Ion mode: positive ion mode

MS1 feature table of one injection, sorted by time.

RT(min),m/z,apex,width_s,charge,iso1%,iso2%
16.16,693.702,6.2e1,18,-,-,-
16.16,732.717,5.8e1,2,-,-,-
16.17,433.357,1.7e2,34,-,-,-
16.17,336.326,1.6e2,4,-,-,-
16.17,457.358,1.2e2,21,-,-,-
16.17,443.346,1.2e2,9,-,-,-
16.17,413.386,1.0e2,11,-,-,-
16.17,684.530,8.9e1,5,-,-,-
16.17,461.277,8.6e1,11,-,-,-
16.17,511.395,8.1e1,5,-,-,-
16.17,415.308,7.9e1,6,-,-,-
16.17,693.691,6.5e1,4,-,-,-
16.17,705.713,4.8e1,3,-,-,-
16.18,658.513,1.6e2,11,-,-,-
16.18,651.659,1.5e2,31,-,-,-
16.18,700.667,1.3e2,23,-,-,-
16.18,365.294,1.3e2,40,-,-,-
16.18,716.567,1.2e2,7,-,-,-
16.18,486.508,8.7e1,3,-,-,-
16.18,413.286,7.0e1,5,-,-,-
16.19,640.587,1.9e2,15,-,-,-
16.19,336.330,1.6e2,4,-,-,-
16.19,704.691,1.1e2,3,-,-,-
16.19,429.332,9.6e1,5,-,-,-
16.19,679.682,8.9e1,8,-,-,-
16.19,407.340,8.9e1,11,-,-,-
16.19,703.540,7.7e1,5,-,-,-
16.19,378.307,7.5e1,23,-,-,-
16.19,341.292,7.4e1,16,-,-,-
16.19,724.678,6.9e1,5,-,-,-
16.19,368.325,6.8e1,3,-,-,-
16.19,273.176,5.4e1,13,-,-,-
16.19,393.322,1.0e2,15,-,-,-
16.19,671.629,7.6e1,4,-,-,-
16.19,497.381,7.1e1,7,-,-,-
16.19,663.458,4.9e1,5,-,-,-
16.20,571.485,1.8e2,8,-,-,-
16.20,682.625,1.4e2,23,-,-,-
16.20,625.642,1.3e2,19,-,-,-
16.20,598.629,1.1e2,7,-,-,-
